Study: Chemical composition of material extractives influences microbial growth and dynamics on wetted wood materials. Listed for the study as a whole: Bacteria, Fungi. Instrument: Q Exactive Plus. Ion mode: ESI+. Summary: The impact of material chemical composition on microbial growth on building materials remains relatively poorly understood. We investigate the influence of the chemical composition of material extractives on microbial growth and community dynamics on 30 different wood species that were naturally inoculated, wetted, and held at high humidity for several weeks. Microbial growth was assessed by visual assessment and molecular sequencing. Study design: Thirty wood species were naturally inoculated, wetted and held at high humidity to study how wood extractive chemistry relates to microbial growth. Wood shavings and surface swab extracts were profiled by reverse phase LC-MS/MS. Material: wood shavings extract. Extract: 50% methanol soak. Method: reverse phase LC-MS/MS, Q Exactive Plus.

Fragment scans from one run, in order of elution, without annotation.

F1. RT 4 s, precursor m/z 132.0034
(72.937,100)
(113.964,79)
(115.964,48)
(88.004,28)
(78.999,24)
(117.959,23)
(89.002,15)
(79.996,10)
(75.026,10)
(90.948,8)
(73.065,6)
(87.044,6)
(114.966,5)
(98.961,5)
(83.997,4)
(70.012,4)
(127.979,3)

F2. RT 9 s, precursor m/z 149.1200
(73.065,100)
(59.049,50)
(132.003,49)
(121.028,32)
(130.966,30)
(89.940,23)
(104.009,18)
(113.963,16)
(122.019,15)
(131.930,12)
(72.937,8)
(112.955,7)
(105.033,7)
(105.963,6)
(80.992,5)
(96.033,5)
(107.950,5)
(90.903,3)
(99.003,3)
(84.959,2)
(74.068,2)

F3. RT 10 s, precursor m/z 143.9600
(84.960,100)
(103.955,28)
(122.019,16)
(104.009,15)
(121.966,9)
(70.012,6)
(61.007,4)
(102.013,4)
(85.945,3)
(55.054,3)
(79.018,3)
(97.101,3)
(62.929,3)
(126.972,3)
(84.938,2)

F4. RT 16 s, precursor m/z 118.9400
(91.054,100)
(72.937,47)
(56.942,32)
(113.964,30)
(90.948,17)
(115.964,13)
(118.943,11)
(74.953,10)
(102.013,8)
(88.004,5)
(58.065,4)
(56.965,4)
(75.026,4)
(100.956,3)
(100.112,3)
(70.013,2)
(76.025,2)
(92.058,2)

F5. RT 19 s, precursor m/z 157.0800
(111.968,100)
(115.964,44)
(157.083,30)
(113.963,22)
(95.973,20)
(70.942,20)
(72.937,15)
(139.963,13)
(106.992,11)
(74.938,10)
(78.997,8)
(114.966,8)
(69.070,6)
(54.947,6)
(126.955,5)
(56.965,5)
(97.065,4)
(73.937,4)
(125.984,3)
(139.112,3)
(121.101,3)

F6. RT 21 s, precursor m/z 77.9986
(63.998,100)
(61.011,26)
(56.965,13)
(61.811,5)
(64.095,5)
(66.044,5)
(65.366,5)
(50.402,5)

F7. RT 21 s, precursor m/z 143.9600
(84.960,100)
(103.955,39)
(121.966,12)
(122.019,11)
(104.009,10)
(62.929,7)
(70.013,4)
(102.013,4)
(97.101,4)
(85.945,4)
(113.963,3)
(61.007,3)
(67.935,3)
(131.962,3)
(126.972,3)
(84.937,3)
(140.951,3)
(98.961,2)

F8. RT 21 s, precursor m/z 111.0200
(77.999,100)
(72.937,94)
(87.004,80)
(88.004,46)
(78.999,38)
(70.013,37)
(61.007,35)
(56.965,32)
(90.948,27)
(70.942,25)
(68.993,23)
(89.002,21)
(79.018,16)
(82.997,15)
(98.961,10)
(79.997,8)
(83.997,8)
(85.006,8)
(94.012,7)
(97.969,7)
(69.070,4)
(73.937,4)
(100.957,4)
(89.940,2)
(97.010,2)
(95.012,2)
(97.953,2)
(99.948,2)

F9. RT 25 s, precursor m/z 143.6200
(84.959,100)
(81.996,14)
(88.892,5)
(61.007,5)
(55.054,5)
(75.874,4)

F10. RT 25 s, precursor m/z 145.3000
(103.955,100)
(104.008,33)
(121.966,32)
(122.019,32)
(62.929,15)
(113.964,8)
(85.945,8)
(100.075,7)
(126.972,7)
(67.935,6)
(140.951,6)
(131.962,4)
(84.960,3)
(60.986,3)
(108.961,3)
(126.955,2)
(136.034,2)
(70.942,2)

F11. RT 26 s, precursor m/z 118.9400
(91.054,100)
(72.937,48)
(56.943,39)
(113.963,29)
(115.964,26)
(90.948,15)
(74.953,14)
(118.942,12)
(88.004,8)
(75.026,8)
(78.999,8)
(100.932,5)
(56.965,5)
(61.007,5)
(102.013,5)
(58.065,4)
(100.956,3)
(55.934,3)
(76.933,3)
(92.057,3)
(59.049,2)
(70.012,2)
(59.930,2)
(77.005,2)
(79.017,2)

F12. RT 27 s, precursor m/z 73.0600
(65.406,100)
(59.444,93)
(51.086,86)

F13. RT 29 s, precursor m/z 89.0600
(72.937,100)
(56.965,98)
(72.044,70)
(70.065,67)
(61.028,60)
(72.081,48)

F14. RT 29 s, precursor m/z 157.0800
(111.968,100)
(115.964,49)
(157.083,25)
(70.942,21)
(113.964,20)
(95.973,19)
(139.963,14)
(72.937,13)
(74.938,13)
(114.966,9)
(106.992,7)
(54.947,7)
(125.984,5)
(78.997,5)
(73.937,5)
(126.955,4)
(56.965,4)
(69.070,4)
(97.065,4)
(97.953,4)
(55.054,3)
(139.111,3)

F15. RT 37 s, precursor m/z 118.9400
(91.054,100)
(72.937,47)
(56.942,33)
(115.964,32)
(113.964,29)
(90.948,18)
(88.004,14)
(118.943,13)
(74.953,11)
(78.998,10)
(56.965,5)
(100.957,4)
(58.065,4)
(100.932,3)
(55.935,3)
(76.933,3)
(102.013,3)
(70.012,3)
(98.961,3)
(100.075,2)
(54.904,2)

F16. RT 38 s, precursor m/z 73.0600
(55.054,100)
(53.308,49)

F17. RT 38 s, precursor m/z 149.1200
(73.065,100)
(130.966,75)
(59.049,53)
(113.964,52)
(89.940,50)
(132.003,45)
(121.028,35)
(72.937,24)
(131.930,21)
(104.009,17)
(112.956,16)
(122.019,14)
(105.033,12)
(107.950,9)
(90.903,9)
(105.963,7)
(71.929,6)
(113.940,6)
(80.993,5)
(131.049,3)
(84.959,3)
(131.951,3)
(103.955,3)
(74.068,3)
(65.039,3)
(87.044,2)
(93.033,2)

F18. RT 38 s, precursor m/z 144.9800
(103.955,100)
(84.960,87)
(121.966,31)
(122.019,26)
(104.009,24)
(85.945,13)
(62.929,10)
(126.972,9)
(140.951,7)
(131.961,6)
(67.935,6)
(100.076,5)
(84.937,5)
(113.963,5)
(126.956,3)
(108.961,3)
(135.981,2)

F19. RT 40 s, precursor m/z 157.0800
(111.968,100)
(115.964,69)
(157.084,37)
(95.973,25)
(70.942,21)
(113.964,21)
(74.938,19)
(72.937,13)
(139.963,12)
(106.992,11)
(78.997,9)
(114.967,8)
(54.947,7)
(69.070,7)
(56.965,6)
(97.065,4)
(97.953,4)
(126.955,4)
(125.984,4)
(93.070,4)
(111.080,4)
(73.937,2)

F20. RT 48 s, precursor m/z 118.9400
(91.054,100)
(72.937,36)
(115.964,27)
(56.942,25)
(113.963,22)
(88.004,17)
(74.953,15)
(90.947,11)
(102.013,11)
(118.943,9)
(56.965,5)
(100.932,4)
(78.999,4)
(92.057,4)
(58.065,3)
(100.112,3)
(76.933,3)
(100.957,3)
(60.987,2)
(77.005,2)
(59.049,2)
(85.007,2)
(74.956,2)

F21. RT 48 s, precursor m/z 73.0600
(55.054,100)
(60.108,17)
(67.706,16)
(65.955,16)
(54.598,15)

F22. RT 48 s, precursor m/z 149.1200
(73.065,100)
(130.966,74)
(59.049,53)
(132.003,44)
(89.940,40)
(113.964,36)
(121.028,35)
(104.009,18)
(72.937,17)
(131.930,14)
(122.019,12)
(112.956,11)
(107.950,11)
(71.929,8)
(105.033,7)
(84.959,7)
(113.940,7)
(90.903,7)
(93.033,7)
(105.963,6)
(74.068,5)
(131.048,5)
(80.992,3)
(131.951,3)
(65.038,2)
(103.955,2)
(87.044,2)
(85.945,2)
(78.997,2)

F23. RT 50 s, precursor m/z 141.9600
(113.964,100)
(97.969,47)
(82.014,44)
(56.942,43)
(72.937,28)
(84.011,13)
(83.014,9)
(100.957,4)
(100.024,4)
(74.953,3)
(141.958,3)
(55.935,3)
(124.956,2)
(67.935,2)

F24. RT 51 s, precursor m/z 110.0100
(77.999,100)
(72.937,91)
(87.004,77)
(70.012,34)
(104.035,34)
(61.007,33)
(105.074,33)
(106.127,33)
(56.965,32)
(88.004,26)
(68.993,26)
(103.011,25)
(90.947,24)
(78.999,22)
(99.072,20)
(82.996,20)
(98.121,19)
(100.037,18)

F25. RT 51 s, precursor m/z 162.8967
(84.960,100)
(82.014,48)
(145.034,33)
(105.033,15)
(100.024,11)
(113.964,11)
(125.986,9)
(114.956,9)
(89.059,8)
(127.024,8)
(115.963,7)
(98.961,7)
(121.065,6)
(145.065,5)
(99.969,4)
(57.070,4)
(117.039,4)
(126.998,2)
(99.029,2)
(101.964,2)

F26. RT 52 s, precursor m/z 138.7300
(56.965,100)
(84.960,44)
(113.963,26)
(111.044,14)
(72.937,11)
(98.961,9)
(56.942,7)
(65.039,5)
(97.991,5)
(93.033,3)
(121.101,3)
(121.029,3)
(97.065,3)
(93.070,3)
(97.969,3)
(83.049,2)
(90.948,2)
(70.980,2)
(116.972,2)

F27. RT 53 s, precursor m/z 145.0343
(110.009,100)
(84.960,62)
(82.014,28)
(128.019,25)
(68.982,13)
(86.993,10)
(100.024,5)
(103.955,4)
(66.019,3)

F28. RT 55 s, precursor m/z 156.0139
(113.963,100)
(72.937,49)
(110.009,18)
(56.965,9)
(82.014,8)
(114.966,6)
(90.948,5)
(128.019,4)
(115.964,4)
(68.982,4)
(127.979,4)
(97.001,2)
(73.938,2)
(86.993,2)
(111.009,2)

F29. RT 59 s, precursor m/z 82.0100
(82.014,100)
(71.029,49)
(62.024,47)
(58.998,12)
(53.019,10)
(67.022,5)
(78.037,3)
(80.034,2)
(69.032,1)

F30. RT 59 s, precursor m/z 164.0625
(82.014,100)
(100.024,27)
(99.935,10)
(83.014,9)
(84.960,9)
(118.943,8)
(145.034,7)
(74.953,5)
(90.948,4)
(117.946,4)
(72.937,4)
(123.040,3)
(124.024,3)
(146.036,3)
(101.025,2)
(114.040,2)
(127.024,2)
(56.942,2)
(86.956,2)
